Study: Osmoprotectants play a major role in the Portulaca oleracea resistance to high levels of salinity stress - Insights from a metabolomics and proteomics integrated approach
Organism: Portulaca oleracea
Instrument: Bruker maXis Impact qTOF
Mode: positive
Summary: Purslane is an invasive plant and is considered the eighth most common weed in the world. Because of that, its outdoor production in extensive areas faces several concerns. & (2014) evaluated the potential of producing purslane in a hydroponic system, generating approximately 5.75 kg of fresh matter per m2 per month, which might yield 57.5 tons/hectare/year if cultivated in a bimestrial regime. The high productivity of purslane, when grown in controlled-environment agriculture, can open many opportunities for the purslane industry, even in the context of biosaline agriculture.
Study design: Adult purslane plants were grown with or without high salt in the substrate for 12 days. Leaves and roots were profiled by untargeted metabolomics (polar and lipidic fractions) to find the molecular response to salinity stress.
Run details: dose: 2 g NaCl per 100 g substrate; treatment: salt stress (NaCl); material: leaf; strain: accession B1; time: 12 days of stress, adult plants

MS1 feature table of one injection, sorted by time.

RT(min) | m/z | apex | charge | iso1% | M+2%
5.65 | 722.515 | 1.0e3 | - | - | -
5.65 | 752.041 | 8.4e2 | - | - | -
5.65 | 295.300 | 1.1e3 | - | - | -
5.65 | 810.081 | 8.5e2 | - | - | -
5.66 | 1521.972 | 9.6e2 | - | - | -
5.66 | 397.273 | 9.6e2 | - | - | -
5.67 | 758.885 | 1.4e3 | - | - | -
5.67 | 423.399 | 1.2e3 | - | - | -
5.67 | 611.480 | 1.1e3 | - | - | -
5.67 | 360.323 | 9.6e2 | - | - | -
5.67 | 798.639 | 8.1e2 | - | - | -
5.68 | 441.409 | 1.6e3 | - | - | -
5.68 | 768.628 | 1.3e3 | - | - | -
5.68 | 297.879 | 9.8e2 | - | - | -
5.69 | 897.143 | 1.2e3 | - | - | -
5.69 | 315.156 | 1.0e3 | - | - | -
5.69 | 297.242 | 9.5e2 | - | - | -
5.69 | 595.508 | 9.4e2 | - | - | -
5.70 | 1013.227 | 9.8e2 | - | - | -
5.70 | 769.630 | 1.1e3 | - | - | -
5.70 | 341.306 | 1.1e3 | - | - | -
5.70 | 739.204 | 9.0e2 | - | - | -
5.70 | 1129.311 | 8.9e2 | - | - | -
5.71 | 926.166 | 1.0e3 | - | - | -
5.72 | 802.633 | 1.8e3 | 1 | 56 | -
5.72 | 867.621 | 1.2e3 | - | - | -
5.72 | 955.186 | 9.8e2 | - | - | -
5.73 | 359.317 | 9.6e2 | - | - | -
5.73 | 700.509 | 8.3e2 | - | - | -
5.74 | 431.243 | 8.8e2 | - | - | -
5.74 | 495.832 | 8.5e2 | - | - | -
5.75 | 659.489 | 1.5e3 | - | - | -
5.75 | 681.495 | 1.2e3 | - | - | -
5.75 | 345.134 | 8.6e2 | - | - | -
5.75 | 638.564 | 1.0e3 | - | - | -
5.75 | 835.941 | 9.1e2 | - | - | -
5.76 | 976.496 | 9.8e2 | - | - | -
5.77 | 1439.933 | 1.8e3 | - | - | -
5.77 | 891.529 | 1.5e3 | - | - | -
5.77 | 977.500 | 1.1e3 | - | - | -
5.77 | 909.530 | 1.0e3 | - | - | -
5.77 | 331.924 | 9.8e2 | - | - | -
5.77 | 643.519 | 8.6e2 | - | - | -
5.78 | 619.530 | 1.4e3 | - | - | -
5.78 | 471.796 | 1.1e3 | - | - | -
5.79 | 565.568 | 1.0e3 | - | - | -
5.79 | 354.286 | 1.0e3 | - | - | -
5.79 | 675.248 | 8.8e2 | - | - | -
5.80 | 313.273 | 1.1e3 | - | - | -
5.80 | 797.245 | 1.0e3 | - | - | -
5.80 | 936.526 | 9.9e2 | - | - | -
5.80 | 874.969 | 1.3e3 | - | - | -
5.80 | 1023.691 | 9.6e2 | - | - | -
5.81 | 871.574 | 1.1e3 | 1 | 70 | -
5.81 | 297.242 | 1.1e3 | - | - | -
5.81 | 919.534 | 1.0e3 | - | - | -
5.81 | 371.228 | 9.2e2 | - | - | -
5.82 | 984.515 | 1.1e3 | 1 | 90 | -
5.82 | 550.629 | 9.0e2 | - | - | -
5.83 | 937.532 | 2.0e3 | 1 | 74 | -
5.83 | 816.928 | 1.5e3 | - | - | -
5.83 | 934.502 | 1.0e3 | - | - | -
5.83 | 599.458 | 9.2e2 | - | - | -
5.83 | 855.959 | 9.2e2 | - | - | -
5.83 | 758.222 | 8.7e2 | - | - | -
5.83 | 898.554 | 8.1e2 | - | - | -
5.84 | 962.526 | 1.5e3 | - | - | -
5.84 | 1002.760 | 1.3e3 | 1 | 69 | -
5.84 | 1007.716 | 1.1e3 | - | - | -
5.84 | 758.569 | 8.6e2 | - | - | -
5.85 | 1521.973 | 1.0e3 | - | - | -
5.85 | 894.043 | 9.7e2 | 1 | 84 | -
5.85 | 983.515 | 1.7e3 | - | - | -
5.85 | 642.802 | 1.1e3 | - | - | -
5.85 | 910.535 | 8.7e2 | - | - | -
5.86 | 896.645 | 1.9e3 | 1 | 55 | -
5.86 | 939.537 | 1.3e3 | - | - | -
5.86 | 777.898 | 1.0e3 | - | - | -
5.86 | 839.100 | 8.4e2 | - | - | -
5.87 | 907.523 | 1.9e3 | 1 | 85 | -
5.87 | 1440.936 | 1.1e3 | - | - | -
5.87 | 1051.500 | 1.1e3 | 1 | 87 | -
5.87 | 835.941 | 9.4e2 | - | - | -
5.87 | 999.489 | 9.2e2 | 1 | 88 | -
5.87 | 739.203 | 8.8e2 | - | - | -
5.88 | 1283.820 | 9.9e2 | 1 | 73 | -
5.88 | 345.133 | 9.8e2 | - | - | -
5.88 | 953.523 | 8.6e2 | 1 | 77 | -
5.89 | 309.352 | 1.3e3 | - | - | -
5.89 | 1438.929 | 1.1e3 | - | - | -
5.89 | 798.601 | 8.2e2 | - | - | -
5.90 | 369.371 | 9.0e2 | - | - | -
5.90 | 391.353 | 1.7e3 | - | - | -
5.90 | 893.983 | 9.8e2 | - | - | -
5.90 | 722.519 | 8.2e2 | 2 | 75 | -
5.91 | 836.611 | 1.3e3 | - | - | -
5.91 | 662.150 | 9.0e2 | - | - | -
5.92 | 809.578 | 1.1e3 | - | - | -
5.94 | 867.623 | 1.0e3 | - | - | -
5.94 | 1042.245 | 8.6e2 | - | - | -
